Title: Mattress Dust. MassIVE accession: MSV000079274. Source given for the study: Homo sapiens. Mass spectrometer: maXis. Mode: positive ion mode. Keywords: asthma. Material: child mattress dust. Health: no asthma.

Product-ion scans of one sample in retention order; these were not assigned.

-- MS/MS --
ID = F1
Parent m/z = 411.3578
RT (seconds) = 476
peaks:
124.075	19
125.059	20
142.086	11
152.070	35
153.054	98
154.058	15
169.096	11
170.080	100
171.084	10
187.107	15
188.108	5
281.222	5
282.205	26
299.228	4
371.161	5

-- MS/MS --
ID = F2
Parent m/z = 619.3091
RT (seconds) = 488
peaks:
239.087	2
499.360	11
500.366	5
539.350	2
619.309	100

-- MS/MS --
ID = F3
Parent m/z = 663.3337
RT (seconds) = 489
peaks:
544.391	4
663.334	100

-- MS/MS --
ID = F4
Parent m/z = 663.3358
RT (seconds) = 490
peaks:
543.384	7
563.393	3
663.335	100

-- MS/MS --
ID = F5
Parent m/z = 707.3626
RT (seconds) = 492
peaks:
587.407	7
605.438	6
607.431	5
608.431	7
707.359	100

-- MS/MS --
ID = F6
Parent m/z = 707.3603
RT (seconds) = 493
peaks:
587.417	8
605.420	5
607.437	10
707.363	100

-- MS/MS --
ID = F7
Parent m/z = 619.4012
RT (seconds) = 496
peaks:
619.111	7
619.309	12
619.403	100

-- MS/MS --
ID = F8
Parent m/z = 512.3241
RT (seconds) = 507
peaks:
133.082	5
144.076	8
177.110	8
221.138	5
289.162	5
333.185	6
377.215	5
509.327	7
509.810	5
512.324	100

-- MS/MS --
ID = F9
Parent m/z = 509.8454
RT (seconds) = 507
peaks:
133.084	6
144.076	8
166.088	5
177.113	7
221.138	8
289.163	7
377.217	8
433.191	5
507.328	100
508.332	33

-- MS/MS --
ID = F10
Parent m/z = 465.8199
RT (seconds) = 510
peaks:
133.083	6
144.076	5
177.111	9
289.165	7
331.164	5
337.163	6
377.192	4
463.301	100
464.305	50

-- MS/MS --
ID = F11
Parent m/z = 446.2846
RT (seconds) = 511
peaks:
133.086	11
446.285	100

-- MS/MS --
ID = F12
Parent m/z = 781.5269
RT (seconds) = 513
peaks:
781.528	100

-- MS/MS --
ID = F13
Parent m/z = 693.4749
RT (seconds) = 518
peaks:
693.475	100

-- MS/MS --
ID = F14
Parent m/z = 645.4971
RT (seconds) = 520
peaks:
133.086	100
169.195	36
177.111	83
221.131	34
257.246	33
459.283	25
627.473	27
628.477	34

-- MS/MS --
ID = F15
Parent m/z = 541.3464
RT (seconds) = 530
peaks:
133.084	6
166.090	5
177.112	5
333.188	7
340.318	6
377.215	3
541.343	100

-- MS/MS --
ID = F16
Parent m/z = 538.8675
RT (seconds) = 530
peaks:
133.085	100
144.077	78
166.087	53
175.098	29
177.111	32
179.128	28
188.099	52
221.138	30
283.272	46
333.187	37
340.319	69
377.209	41
481.268	28

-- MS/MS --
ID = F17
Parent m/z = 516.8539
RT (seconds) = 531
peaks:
122.063	42
124.080	33
133.085	98
144.079	72
166.090	53
177.113	100
221.136	50
333.188	82
377.214	93
378.209	25
379.218	28
419.226	27
481.261	32

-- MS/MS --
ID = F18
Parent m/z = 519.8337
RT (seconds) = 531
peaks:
133.086	6
144.076	4
162.988	10
166.090	5
177.110	6
178.982	4
289.163	5
333.191	5
357.203	5
359.209	9
517.369	34
519.834	100

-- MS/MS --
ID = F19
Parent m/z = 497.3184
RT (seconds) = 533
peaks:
133.084	7
144.078	7
166.089	4
177.110	3
178.115	2
289.160	3
323.253	3
333.187	10
377.210	7
427.205	6
494.305	2
494.815	2
497.318	100

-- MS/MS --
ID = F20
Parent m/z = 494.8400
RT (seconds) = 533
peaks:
102.067	43
133.085	42
144.077	40
166.089	49
177.112	100
199.089	25
221.139	22
265.161	33
331.177	19
333.187	27
377.209	45
399.271	23
427.212	37
465.264	30
481.260	22

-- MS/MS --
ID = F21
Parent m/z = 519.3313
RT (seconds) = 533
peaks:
133.084	11
162.990	11
221.133	7
333.187	6
359.211	9
375.221	10
377.223	6
517.368	26
519.330	100

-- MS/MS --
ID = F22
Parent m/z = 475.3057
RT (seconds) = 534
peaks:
133.083	13
144.076	4
177.110	8
221.135	5
289.160	4
331.170	3
333.186	4
377.214	6
378.225	3
420.231	3
421.230	3
457.310	3
472.800	5
473.340	11
475.305	100

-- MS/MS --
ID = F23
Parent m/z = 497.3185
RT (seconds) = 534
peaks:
133.087	9
166.088	9
177.111	5
221.139	5
333.191	9
377.210	5
494.570	5
495.326	5
497.318	100

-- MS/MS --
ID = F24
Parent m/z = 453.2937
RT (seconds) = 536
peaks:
133.084	4
144.073	5
177.112	7
333.188	6
377.217	5
399.273	3
437.231	4
450.781	4
451.282	3
453.292	100

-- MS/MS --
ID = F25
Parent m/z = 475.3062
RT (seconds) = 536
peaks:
133.085	9
144.075	13
177.111	15
188.110	6
375.208	7
377.211	5
472.793	5
473.342	19
475.307	100

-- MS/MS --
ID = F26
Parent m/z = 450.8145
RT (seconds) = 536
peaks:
133.086	99
144.075	100
166.082	58
177.115	80
233.068	88
289.162	53
333.188	77
377.211	72
399.266	62
419.228	55
428.271	76

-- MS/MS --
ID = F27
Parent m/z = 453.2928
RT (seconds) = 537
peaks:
450.778	15
451.292	9
453.291	100

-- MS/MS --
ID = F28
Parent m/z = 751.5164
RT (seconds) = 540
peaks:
133.084	1
751.515	100

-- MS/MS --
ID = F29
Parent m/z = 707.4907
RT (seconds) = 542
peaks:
707.491	100

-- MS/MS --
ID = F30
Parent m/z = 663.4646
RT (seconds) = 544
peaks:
663.466	100
